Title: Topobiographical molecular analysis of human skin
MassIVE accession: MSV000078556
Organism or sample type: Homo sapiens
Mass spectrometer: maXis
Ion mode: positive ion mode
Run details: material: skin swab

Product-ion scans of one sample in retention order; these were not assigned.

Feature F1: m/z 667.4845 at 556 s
mz <- c(117.089, 173.155, 175.131, 176.144, 243.178, 270.219, 293.181, 325.195, 337.100, 365.135, 411.265, 424.317, 631.507, 653.481, 655.995, 656.494, 657.009, 658.969, 664.507, 665.010, 665.507, 667.488)
height <- c(17, 34, 11, 8, 8, 12, 9, 10, 11, 10, 10, 8, 9, 10, 30, 22, 13, 9, 99, 100, 66, 100)

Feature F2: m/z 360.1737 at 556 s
mz <- c(105.033, 106.034, 107.969, 163.075, 164.077)
height <- c(38, 4, 6, 100, 18)

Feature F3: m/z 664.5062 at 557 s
mz <- c(115.111, 117.090, 173.153, 175.128, 232.196, 233.179, 234.177, 272.198, 278.729, 365.134, 366.136, 600.147, 655.994, 656.501, 656.990, 657.497, 658.476, 661.485, 662.498, 662.539, 662.961, 664.509)
height <- c(8, 3, 6, 3, 3, 4, 3, 3, 2, 4, 2, 2, 10, 10, 4, 5, 4, 5, 2, 3, 2, 100)

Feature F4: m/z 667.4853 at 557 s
mz <- c(115.111, 117.089, 173.154, 231.194, 233.075, 233.170, 249.198, 269.713, 365.137, 369.258, 502.398, 548.344, 629.421, 655.997, 656.494, 656.998, 658.973, 659.477, 664.509, 665.008, 665.512, 667.491)
height <- c(5, 7, 18, 4, 4, 9, 4, 8, 7, 6, 4, 4, 4, 10, 17, 4, 8, 4, 100, 85, 39, 74)

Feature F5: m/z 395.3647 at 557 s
mz <- c(105.070, 128.056, 130.060, 133.101, 143.082, 144.089, 145.103, 151.154, 153.160, 159.117, 161.128, 179.181, 188.150, 195.123, 213.162, 241.198, 250.153, 272.225, 290.294, 301.295, 377.327, 395.367)
height <- c(20, 9, 10, 21, 18, 10, 19, 10, 10, 9, 9, 9, 9, 31, 9, 17, 9, 9, 8, 17, 32, 100)

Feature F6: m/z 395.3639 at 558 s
mz <- c(95.087, 111.113, 117.070, 127.108, 133.100, 141.069, 142.071, 145.100, 147.116, 159.118, 171.114, 173.130, 195.120, 245.228, 247.242, 248.257, 275.276, 276.276, 337.096, 340.318, 377.322, 395.365)
height <- c(8, 12, 9, 8, 29, 8, 8, 19, 12, 23, 13, 11, 10, 8, 10, 8, 12, 9, 11, 9, 22, 100)

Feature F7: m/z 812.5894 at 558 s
mz <- c(115.111, 116.115, 173.153, 174.152, 175.132, 233.175, 283.263, 337.101, 338.104, 365.134, 366.137, 429.285, 499.337, 601.419, 616.574, 804.100, 808.686, 809.614, 810.116, 810.616, 810.702, 812.595)
height <- c(13, 7, 29, 9, 8, 15, 8, 13, 7, 39, 8, 7, 9, 7, 7, 7, 11, 95, 100, 90, 9, 91)

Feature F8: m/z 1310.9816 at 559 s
mz <- c(99.079, 113.058, 117.093, 119.085, 173.158, 175.130, 233.179, 270.097, 299.007, 346.138, 365.130, 493.110, 506.564, 595.427, 626.318, 646.535, 674.576, 683.653, 933.630, 1244.311, 1308.851, 1310.990)
height <- c(8, 7, 12, 8, 10, 7, 9, 8, 8, 7, 7, 7, 7, 8, 9, 7, 9, 7, 8, 9, 9, 100)

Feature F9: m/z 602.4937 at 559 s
mz <- c(163.856, 205.084, 212.087, 213.113, 227.125, 227.158, 260.238, 311.252, 313.272, 317.171, 318.171, 365.135, 366.141, 397.358, 454.944, 473.339, 567.461, 568.446, 588.532, 588.578, 599.459, 600.462)
height <- c(14, 13, 16, 14, 59, 18, 17, 12, 22, 35, 18, 100, 14, 26, 16, 17, 40, 18, 18, 12, 19, 21)

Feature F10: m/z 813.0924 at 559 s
mz <- c(115.111, 117.091, 173.152, 283.263, 284.266, 337.102, 365.135, 366.139, 367.144, 487.339, 499.341, 500.335, 801.100, 801.600, 809.615, 809.688, 810.117, 810.618, 811.121, 811.528, 811.573, 813.096)
height <- c(17, 13, 25, 15, 11, 19, 100, 32, 10, 8, 30, 8, 9, 11, 76, 14, 96, 62, 23, 8, 9, 45)

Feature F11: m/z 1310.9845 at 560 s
mz <- c(76.002, 115.111, 117.092, 121.098, 145.102, 173.153, 192.941, 212.133, 220.127, 247.050, 531.268, 583.716, 598.901, 756.593, 778.304, 811.446, 997.738, 1310.989)
height <- c(7, 8, 13, 6, 7, 6, 7, 7, 10, 9, 8, 7, 6, 7, 7, 6, 7, 100)

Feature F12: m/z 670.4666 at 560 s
mz <- c(115.112, 117.093, 173.152, 174.156, 214.156, 231.201, 243.176, 301.220, 330.755, 370.268, 658.980, 659.474, 666.523, 666.988, 667.490, 667.990, 668.492, 668.574, 670.469)
height <- c(4, 3, 6, 4, 4, 3, 6, 6, 4, 3, 5, 4, 5, 100, 98, 45, 20, 4, 23)

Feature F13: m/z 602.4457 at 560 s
mz <- c(94.064, 109.101, 141.114, 159.109, 193.121, 229.157, 259.176, 271.180, 314.275, 317.169, 365.135, 366.133, 399.362, 411.363, 412.366, 413.370, 454.422, 588.529, 599.422, 599.472, 600.469, 602.448)
height <- c(8, 16, 9, 10, 10, 8, 8, 9, 10, 39, 60, 16, 12, 100, 52, 10, 9, 12, 9, 14, 14, 42)

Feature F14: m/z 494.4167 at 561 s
mz <- c(76.923, 92.060, 99.043, 101.060, 105.033, 105.069, 119.083, 133.101, 144.074, 147.112, 157.100, 161.149, 163.074, 164.077, 175.112, 176.113, 177.126, 193.121, 194.128, 195.125, 203.144, 297.277)
height <- c(4, 3, 6, 4, 3, 11, 5, 33, 3, 5, 5, 3, 19, 7, 21, 6, 4, 100, 12, 3, 3, 17)

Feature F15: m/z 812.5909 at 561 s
mz <- c(107.085, 115.109, 116.112, 117.090, 173.152, 175.133, 231.193, 283.154, 283.260, 284.264, 289.235, 315.283, 337.102, 463.369, 499.337, 499.372, 500.372, 808.689, 809.611, 810.117, 810.616, 812.590)
height <- c(10, 10, 7, 13, 34, 6, 13, 7, 49, 16, 7, 7, 44, 7, 17, 49, 15, 14, 72, 100, 78, 99)

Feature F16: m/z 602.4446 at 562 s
mz <- c(107.083, 131.084, 157.101, 183.114, 317.172, 365.134, 411.360, 412.362, 413.367, 599.422, 602.442)
height <- c(4, 4, 4, 3, 13, 9, 100, 63, 10, 3, 20)

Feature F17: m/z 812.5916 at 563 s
mz <- c(115.108, 117.089, 173.152, 231.192, 233.175, 283.261, 284.267, 311.214, 337.104, 365.135, 429.275, 499.374, 643.433, 798.544, 801.594, 802.089, 808.682, 809.612, 809.780, 810.112, 810.620, 812.591)
height <- c(9, 12, 29, 13, 4, 23, 8, 5, 4, 11, 5, 9, 5, 5, 8, 6, 10, 98, 5, 100, 61, 82)

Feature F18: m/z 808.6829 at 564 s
mz <- c(115.109, 116.114, 117.090, 164.073, 173.151, 174.158, 175.130, 231.195, 233.173, 281.242, 283.262, 284.265, 289.235, 365.134, 366.140, 407.300, 543.369, 561.393, 801.092, 806.547, 806.598, 808.684)
height <- c(17, 5, 13, 6, 30, 5, 7, 10, 6, 5, 43, 11, 6, 100, 23, 5, 5, 5, 5, 5, 7, 36)

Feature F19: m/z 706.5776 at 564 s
mz <- c(261.110, 323.296, 365.135, 366.137, 367.143, 703.477, 706.584)
height <- c(10, 4, 100, 23, 3, 4, 9)

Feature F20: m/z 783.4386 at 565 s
mz <- c(125.097, 133.100, 167.112, 173.155, 190.121, 195.124, 233.179, 255.234, 256.240, 261.106, 337.103, 338.106, 365.139, 469.332, 501.274, 751.558, 779.559, 779.636, 780.573, 780.632, 781.596, 781.653)
height <- c(5, 5, 6, 6, 5, 5, 8, 8, 5, 6, 100, 22, 11, 6, 5, 12, 6, 9, 10, 6, 6, 6)

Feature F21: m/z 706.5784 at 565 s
mz <- c(105.068, 149.134, 189.124, 233.173, 261.107, 288.276, 323.290, 324.296, 337.097, 343.185, 365.134, 366.138, 383.141, 469.329, 702.530, 703.465, 703.515, 704.482, 704.571, 706.578)
height <- c(4, 3, 3, 7, 8, 4, 6, 6, 4, 3, 100, 21, 4, 4, 5, 3, 4, 4, 4, 13)

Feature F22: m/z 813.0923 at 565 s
mz <- c(115.112, 117.090, 173.153, 231.197, 283.263, 284.264, 327.750, 365.134, 366.138, 367.142, 809.615, 810.113, 810.619, 810.687, 811.117, 813.097)
height <- c(6, 4, 11, 9, 7, 6, 4, 100, 23, 4, 37, 46, 27, 4, 15, 21)

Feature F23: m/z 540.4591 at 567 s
mz <- c(99.044, 101.058, 133.098, 151.110, 157.099, 161.096, 175.111, 193.119, 194.123, 195.135, 211.133, 212.135, 213.145, 239.162, 250.251, 283.288, 443.340, 504.469, 522.489, 523.486, 537.506, 538.194)
height <- c(7, 6, 9, 6, 4, 4, 7, 30, 4, 4, 100, 13, 4, 4, 6, 4, 4, 6, 12, 5, 4, 4)

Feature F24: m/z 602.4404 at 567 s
mz <- c(109.071, 121.065, 121.098, 147.117, 157.124, 171.104, 173.010, 201.160, 231.188, 232.214, 261.110, 261.193, 309.281, 317.172, 365.132, 366.139, 369.213, 381.112, 411.358, 446.287, 600.422, 602.447)
height <- c(21, 20, 34, 18, 24, 19, 18, 17, 18, 21, 25, 18, 26, 72, 100, 50, 20, 19, 22, 25, 35, 50)

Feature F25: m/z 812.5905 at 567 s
mz <- c(115.112, 117.090, 173.152, 174.158, 175.131, 231.195, 232.196, 283.260, 284.267, 289.234, 337.106, 365.133, 481.872, 748.553, 801.083, 808.678, 809.614, 809.698, 810.008, 810.113, 810.611, 812.593)
height <- c(24, 9, 25, 9, 6, 11, 8, 25, 10, 7, 6, 11, 6, 6, 6, 20, 79, 18, 7, 100, 63, 74)

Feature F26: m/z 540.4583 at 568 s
mz <- c(99.042, 101.060, 119.084, 133.100, 134.103, 137.076, 147.116, 152.109, 157.101, 175.111, 193.121, 194.121, 211.131, 212.134, 239.256, 283.280, 504.472, 505.500, 522.485, 523.491, 538.428, 538.538)
height <- c(7, 12, 3, 6, 6, 4, 4, 6, 4, 11, 35, 10, 100, 12, 5, 5, 8, 4, 13, 5, 5, 7)

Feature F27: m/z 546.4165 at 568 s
mz <- c(121.100, 135.081, 160.116, 161.096, 183.141, 195.134, 213.139, 233.112, 244.835, 261.154, 261.183, 289.211, 313.271, 323.309, 337.104, 389.290, 423.048, 459.087, 508.561, 529.430, 543.424, 546.419)
height <- c(20, 20, 19, 17, 23, 21, 16, 26, 16, 17, 19, 17, 17, 20, 23, 19, 23, 19, 18, 22, 21, 100)

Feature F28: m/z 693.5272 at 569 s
mz <- c(109.104, 115.076, 115.110, 117.090, 173.152, 175.129, 233.174, 255.236, 272.697, 281.243, 309.277, 365.133, 371.238, 685.008, 685.521, 686.504, 687.991, 690.496, 690.528, 690.587, 691.498, 693.528)
height <- c(3, 5, 3, 4, 13, 4, 4, 4, 4, 4, 4, 4, 3, 7, 6, 4, 5, 5, 4, 4, 6, 100)

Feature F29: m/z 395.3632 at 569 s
mz <- c(103.054, 105.070, 107.080, 111.116, 115.052, 117.067, 119.085, 121.105, 145.100, 155.092, 157.097, 163.144, 187.147, 195.120, 199.144, 241.194, 261.253, 275.268, 299.271, 377.263, 377.321, 395.366)
height <- c(7, 6, 7, 7, 9, 10, 7, 6, 16, 7, 9, 12, 9, 12, 13, 9, 7, 6, 6, 7, 10, 100)

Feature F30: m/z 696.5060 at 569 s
mz <- c(115.112, 117.090, 173.151, 175.128, 231.195, 234.178, 309.277, 310.276, 333.203, 347.281, 359.215, 377.226, 485.341, 685.007, 685.516, 686.016, 688.480, 693.527, 693.878, 694.030, 694.529, 696.510)
height <- c(18, 6, 15, 9, 8, 5, 16, 5, 5, 5, 10, 6, 5, 9, 7, 9, 5, 100, 5, 61, 56, 65)

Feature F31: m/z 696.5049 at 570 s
mz <- c(115.111, 117.090, 173.152, 231.192, 233.171, 289.236, 291.213, 685.016, 685.516, 686.011, 687.480, 693.529, 694.032, 694.531, 696.510)
height <- c(8, 7, 8, 4, 4, 5, 4, 7, 7, 6, 3, 100, 79, 40, 46)

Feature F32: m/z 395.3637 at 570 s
mz <- c(95.085, 105.071, 107.083, 109.075, 117.069, 119.083, 129.070, 133.083, 133.100, 145.100, 159.112, 183.210, 195.118, 201.163, 241.190, 255.209, 265.149, 290.290, 359.264, 377.321, 393.337, 395.365)
height <- c(8, 9, 7, 7, 7, 9, 7, 9, 19, 15, 8, 7, 13, 8, 11, 8, 8, 7, 9, 15, 9, 100)

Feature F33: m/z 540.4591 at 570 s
mz <- c(93.071, 99.042, 101.056, 113.062, 116.109, 119.086, 128.955, 131.086, 133.098, 134.996, 151.114, 159.115, 163.075, 175.111, 193.122, 195.136, 200.041, 211.130, 212.133, 227.199, 261.102, 493.402)
height <- c(8, 9, 13, 6, 6, 14, 7, 7, 20, 7, 8, 7, 6, 23, 19, 36, 8, 100, 27, 7, 9, 10)

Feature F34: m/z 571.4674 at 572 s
mz <- c(107.050, 109.098, 117.069, 121.069, 127.072, 137.134, 157.097, 158.958, 159.109, 173.070, 177.161, 193.195, 202.164, 205.200, 365.144, 383.350, 391.348, 411.359, 412.363, 413.365, 415.144, 552.480)
height <- c(6, 11, 6, 7, 6, 6, 6, 5, 5, 6, 5, 6, 5, 9, 6, 7, 6, 100, 41, 8, 6, 5)

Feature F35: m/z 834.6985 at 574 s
mz <- c(173.150, 231.189, 277.210, 287.280, 306.280, 307.264, 309.274, 310.284, 337.098, 365.133, 412.366, 447.338, 497.356, 507.293, 547.366, 669.588, 822.389, 831.587, 832.546, 832.594, 832.695, 834.703)
height <- c(16, 12, 8, 9, 9, 11, 100, 21, 12, 18, 11, 9, 9, 12, 9, 11, 11, 26, 9, 10, 9, 78)

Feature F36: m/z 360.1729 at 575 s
mz <- c(105.034, 163.074, 164.078)
height <- c(29, 100, 14)

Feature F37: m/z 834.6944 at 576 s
mz <- c(95.099, 107.087, 135.082, 148.121, 163.114, 233.173, 269.250, 270.215, 307.264, 309.280, 310.290, 365.136, 366.137, 386.785, 443.283, 489.392, 589.930, 830.614, 831.574, 831.617, 832.102, 832.697)
height <- c(11, 10, 18, 10, 10, 11, 10, 10, 15, 100, 13, 31, 12, 10, 10, 11, 11, 16, 18, 24, 12, 12)

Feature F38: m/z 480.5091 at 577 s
mz <- c(112.094, 133.086, 135.008, 141.112, 154.094, 197.153, 197.226, 239.153, 256.264, 289.171, 327.214, 335.130, 337.107, 339.115, 421.354, 435.357, 463.384, 465.384, 466.390, 478.409, 478.497, 480.512)
height <- c(7, 6, 7, 12, 6, 6, 6, 5, 6, 6, 5, 5, 4, 6, 7, 4, 5, 8, 6, 4, 5, 100)

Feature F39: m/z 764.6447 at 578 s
mz <- c(109.102, 127.073, 134.074, 175.130, 196.144, 249.148, 261.106, 272.176, 283.262, 284.267, 298.748, 307.258, 308.265, 337.107, 445.300, 447.314, 483.284, 485.287, 747.573, 761.558, 761.630, 762.637)
height <- c(5, 10, 5, 8, 5, 5, 5, 5, 100, 15, 5, 14, 11, 9, 6, 6, 6, 5, 5, 5, 11, 12)

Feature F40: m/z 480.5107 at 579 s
mz <- c(98.068, 99.111, 102.092, 125.990, 139.046, 141.112, 142.162, 205.107, 227.014, 229.044, 235.126, 256.258, 267.262, 298.316, 337.107, 432.097, 435.363, 436.371, 463.387, 465.375, 478.418, 480.512)
height <- c(7, 8, 6, 7, 7, 18, 7, 7, 7, 7, 7, 12, 9, 8, 7, 7, 8, 7, 9, 11, 8, 100)

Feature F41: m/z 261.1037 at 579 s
mz <- c(110.070, 135.001, 145.078, 149.127, 151.110, 167.107, 191.150, 209.154, 223.048, 247.193, 259.086)
height <- c(56, 62, 62, 56, 49, 62, 69, 72, 49, 49, 100)

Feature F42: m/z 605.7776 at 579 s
mz <- c(173.149, 233.173, 261.108, 262.258, 267.156, 279.196, 309.283, 319.192, 365.133, 366.141, 381.279, 405.660, 487.326, 589.477, 591.565, 598.447, 600.427, 600.759, 602.508, 602.974, 603.465, 605.778)
height <- c(11, 15, 14, 19, 19, 12, 13, 16, 100, 27, 11, 10, 14, 12, 11, 11, 11, 12, 15, 12, 15, 24)

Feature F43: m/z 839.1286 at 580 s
mz <- c(115.112, 148.114, 173.155, 227.197, 231.195, 278.247, 309.279, 310.282, 315.225, 337.122, 365.138, 366.139, 626.579, 662.603, 663.611, 680.622, 835.707, 836.622, 836.711, 837.553, 837.628, 839.138)
height <- c(16, 12, 19, 47, 13, 14, 44, 17, 12, 15, 28, 12, 13, 32, 16, 19, 13, 29, 33, 15, 18, 100)

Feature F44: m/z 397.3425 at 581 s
mz <- c(99.131, 117.066, 121.103, 129.064, 133.094, 141.114, 157.100, 161.130, 183.209, 195.119, 225.162, 229.198, 261.114, 263.093, 308.889, 329.319, 337.097, 378.305, 379.319, 395.248, 395.365, 397.348)
height <- c(7, 7, 6, 7, 7, 12, 6, 7, 7, 16, 8, 7, 6, 6, 6, 7, 7, 7, 7, 7, 14, 100)

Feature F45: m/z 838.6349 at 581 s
mz <- c(117.091, 173.152, 227.198, 231.196, 296.262, 309.279, 310.281, 314.262, 337.109, 397.338, 616.280, 637.465, 662.609, 663.617, 680.624, 681.622, 834.709, 835.643, 835.705, 836.545, 836.695, 838.631)
height <- c(15, 29, 18, 14, 7, 44, 19, 8, 8, 8, 7, 9, 18, 9, 23, 8, 23, 12, 13, 12, 18, 100)

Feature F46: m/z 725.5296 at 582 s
mz <- c(115.114, 117.090, 173.152, 175.128, 269.716, 283.260, 284.265, 337.108, 365.130, 381.110, 382.118, 721.321, 721.553, 721.649, 721.874, 722.183, 722.326, 722.552, 722.638, 723.056, 723.558, 725.531)
height <- c(6, 12, 12, 8, 7, 5, 7, 9, 7, 7, 6, 6, 8, 8, 6, 7, 9, 37, 6, 100, 48, 35)

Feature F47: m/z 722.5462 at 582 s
mz <- c(115.111, 117.090, 137.060, 173.152, 175.130, 233.171, 257.189, 283.261, 284.264, 289.237, 347.282, 365.136, 381.107, 429.276, 542.411, 714.044, 714.539, 718.619, 719.621, 720.555, 720.635, 722.551)
height <- c(9, 14, 4, 17, 8, 6, 5, 29, 5, 4, 5, 5, 9, 5, 5, 11, 5, 5, 6, 7, 32, 100)

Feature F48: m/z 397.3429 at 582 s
mz <- c(131.085, 133.098, 141.114, 151.090, 177.087, 181.094, 184.211, 185.138, 196.128, 247.247, 252.189, 253.206, 312.938, 316.139, 322.313, 347.193, 378.321, 395.367, 397.344)
height <- c(8, 7, 7, 8, 8, 7, 7, 7, 7, 7, 9, 8, 9, 8, 7, 7, 6, 12, 100)

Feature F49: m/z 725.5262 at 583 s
mz <- c(115.112, 117.093, 173.151, 185.140, 197.142, 201.123, 231.198, 284.258, 365.133, 381.112, 382.120, 621.408, 639.458, 659.447, 715.050, 721.310, 722.326, 722.552, 723.052, 723.320, 723.557, 725.531)
height <- c(5, 4, 15, 4, 4, 4, 4, 4, 5, 3, 4, 7, 4, 4, 5, 4, 6, 100, 65, 5, 55, 39)

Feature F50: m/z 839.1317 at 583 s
mz <- c(115.112, 173.155, 194.122, 227.200, 228.210, 231.196, 233.175, 261.107, 305.210, 309.280, 310.282, 337.103, 365.131, 523.466, 603.455, 662.612, 663.611, 680.616, 835.701, 836.697, 837.631, 839.137)
height <- c(10, 26, 12, 36, 11, 19, 12, 10, 10, 28, 20, 15, 27, 14, 10, 19, 14, 47, 25, 20, 29, 100)

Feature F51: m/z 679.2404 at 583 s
mz <- c(111.076, 167.106, 283.265, 284.261, 307.259, 337.104, 338.104, 339.103, 361.238, 362.253, 365.135, 366.140, 379.246, 676.499, 676.523, 677.572)
height <- c(4, 3, 5, 5, 4, 48, 7, 5, 11, 3, 100, 26, 5, 3, 3, 3)

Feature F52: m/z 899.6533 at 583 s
mz <- c(115.111, 117.089, 159.136, 173.154, 177.143, 214.154, 231.194, 233.176, 291.215, 337.105, 365.135, 419.332, 429.284, 557.414, 560.435, 587.553, 589.435, 613.405, 896.674, 897.179, 897.678, 899.661)
height <- c(13, 11, 6, 32, 7, 10, 27, 10, 9, 7, 12, 7, 7, 9, 7, 10, 9, 6, 74, 100, 68, 75)

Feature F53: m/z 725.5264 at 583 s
mz <- c(115.110, 117.090, 173.153, 233.171, 255.157, 284.263, 289.236, 337.103, 365.132, 381.110, 387.265, 429.267, 714.035, 714.532, 715.035, 721.317, 721.553, 722.319, 722.551, 723.053, 723.555, 725.531)
height <- c(9, 7, 9, 5, 4, 6, 4, 4, 6, 9, 4, 4, 6, 5, 8, 5, 4, 10, 81, 100, 49, 54)

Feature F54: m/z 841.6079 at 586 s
mz <- c(115.115, 116.111, 117.092, 173.151, 175.163, 227.195, 231.195, 301.072, 387.268, 485.338, 514.451, 567.539, 598.442, 619.473, 725.548, 826.915, 838.286, 838.634, 838.867, 839.131, 839.640, 841.613)
height <- c(14, 9, 20, 42, 8, 10, 22, 7, 10, 8, 7, 8, 8, 9, 9, 9, 12, 100, 8, 100, 66, 57)

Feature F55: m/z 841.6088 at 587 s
mz <- c(115.113, 117.093, 163.073, 173.153, 175.129, 227.205, 231.193, 233.176, 289.236, 299.746, 323.209, 365.134, 619.420, 727.506, 830.634, 831.056, 831.136, 838.640, 839.136, 839.641, 840.042, 841.612)
height <- c(11, 20, 8, 35, 7, 16, 14, 12, 8, 6, 9, 24, 7, 10, 7, 7, 7, 82, 100, 61, 6, 72)

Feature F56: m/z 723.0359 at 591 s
mz <- c(115.110, 117.089, 173.153, 185.130, 214.156, 231.193, 233.175, 243.176, 269.720, 272.196, 283.260, 289.238, 291.212, 298.740, 327.758, 349.262, 381.109, 405.321, 463.359, 714.042, 720.631, 721.321)
height <- c(35, 27, 100, 22, 42, 57, 39, 57, 41, 24, 26, 22, 18, 40, 20, 19, 33, 19, 21, 27, 40, 23)

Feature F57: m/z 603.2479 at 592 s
mz <- c(115.078, 163.928, 175.135, 191.929, 243.099, 261.110, 304.974, 337.108, 345.250, 347.275, 347.901, 365.136, 366.139, 368.145, 537.579, 598.112, 600.107, 600.430, 600.466, 600.935, 601.189, 601.465)
height <- c(5, 5, 5, 5, 5, 36, 5, 7, 5, 5, 6, 100, 15, 5, 6, 9, 5, 8, 8, 5, 6, 9)

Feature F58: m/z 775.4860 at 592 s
mz <- c(117.080, 134.999, 184.079, 192.933, 217.184, 242.091, 262.267, 280.251, 286.951, 301.208, 343.217, 363.282, 365.136, 366.137, 367.148, 379.922, 396.380, 461.242, 468.365, 536.606, 565.474, 772.663)
height <- c(5, 5, 6, 5, 6, 6, 13, 6, 5, 6, 5, 5, 100, 31, 15, 5, 6, 5, 5, 6, 6, 8)

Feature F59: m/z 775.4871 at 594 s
mz <- c(112.119, 123.075, 124.045, 175.151, 187.077, 238.230, 286.984, 287.979, 292.909, 306.973, 315.009, 322.284, 362.869, 364.048, 364.215, 365.137, 366.138, 367.905, 368.145, 395.370, 546.326, 560.944)
height <- c(8, 8, 7, 8, 8, 7, 7, 7, 7, 9, 8, 8, 8, 8, 8, 100, 28, 8, 7, 7, 9, 8)

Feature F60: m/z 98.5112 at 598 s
mz <- c(88.508, 89.506, 90.005, 96.994, 98.511)
height <- c(8, 25, 12, 5, 100)

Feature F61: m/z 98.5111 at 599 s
mz <- c(90.006)
height <- c(100)

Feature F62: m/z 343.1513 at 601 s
mz <- c(95.054, 105.033, 106.034, 122.985, 131.123, 138.980, 148.996, 152.865, 163.074, 164.078, 180.979, 189.048, 190.870, 201.022, 226.883, 232.039, 235.968, 251.873, 252.934, 281.108, 303.206, 318.030)
height <- c(4, 46, 4, 4, 6, 5, 5, 4, 100, 16, 4, 4, 4, 4, 4, 4, 4, 5, 4, 5, 4, 4)
